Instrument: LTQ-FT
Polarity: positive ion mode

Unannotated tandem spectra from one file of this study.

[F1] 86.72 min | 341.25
106.99; 2 | 121.03; 4 | 135.07; 8 | 142.95; 2 | 149.10; 3 | 156.98; 4 | 187.06; 4 | 247.21; 12 | 259.18; 3 | 299.26; 5 | 305.31; 3 | 323.24; 100

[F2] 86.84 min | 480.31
339.38; 100 | 462.28; 6

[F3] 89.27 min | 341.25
121.06; 3 | 135.08; 3 | 143.03; 2 | 169.11; 2 | 173.03; 3 | 182.96; 2 | 187.04; 3 | 247.33; 5 | 299.16; 3 | 305.41; 3 | 323.24; 100

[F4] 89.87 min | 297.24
108.93; 2 | 123.02; 3 | 138.98; 6 | 153.08; 3 | 197.12; 4 | 203.18; 3 | 221.19; 7 | 237.23; 7 | 239.15; 16 | 261.10; 3 | 279.24; 100

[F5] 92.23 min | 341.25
107.06; 3 | 120.97; 2 | 135.03; 3 | 143.01; 6 | 149.07; 2 | 165.00; 4 | 168.91; 3 | 173.01; 8 | 187.12; 3 | 211.24; 2 | 228.09; 4 | 229.09; 5 | 247.14; 11 | 295.22; 4 | 299.27; 4 | 305.26; 6 | 323.25; 100

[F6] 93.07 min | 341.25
106.97; 3 | 135.08; 4 | 143.00; 3 | 148.93; 4 | 157.00; 3 | 159.04; 5 | 165.06; 3 | 169.04; 4 | 172.98; 10 | 187.01; 2 | 211.13; 2 | 228.28; 4 | 229.07; 5 | 247.24; 7 | 295.25; 3 | 299.38; 3 | 305.32; 7 | 323.25; 100

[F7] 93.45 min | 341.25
106.93; 2 | 120.99; 5 | 135.00; 4 | 142.98; 4 | 155.00; 2 | 159.02; 5 | 169.09; 3 | 173.10; 10 | 174.85; 2 | 187.02; 3 | 211.09; 3 | 228.16; 2 | 229.12; 8 | 247.27; 9 | 295.28; 2 | 299.21; 5 | 305.21; 8 | 323.24; 100

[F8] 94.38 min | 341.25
106.89; 4 | 116.96; 3 | 121.01; 3 | 135.09; 7 | 143.00; 8 | 158.96; 6 | 165.17; 2 | 169.00; 5 | 173.07; 8 | 183.03; 4 | 211.14; 4 | 227.80; 3 | 229.05; 6 | 247.21; 12 | 295.29; 3 | 299.20; 2 | 305.25; 4 | 323.24; 100

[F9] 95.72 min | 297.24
96.89; 3 | 138.97; 8 | 197.02; 7 | 211.02; 3 | 221.23; 4 | 233.20; 2 | 237.20; 3 | 239.20; 18 | 243.13; 2 | 255.12; 3 | 261.05; 2 | 279.24; 100

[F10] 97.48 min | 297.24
109.02; 3 | 123.07; 3 | 135.11; 2 | 138.94; 6 | 170.91; 2 | 182.95; 2 | 196.92; 15 | 199.10; 2 | 203.13; 4 | 221.22; 3 | 239.16; 27 | 253.18; 3 | 261.16; 3 | 279.24; 100 | 281.08; 4
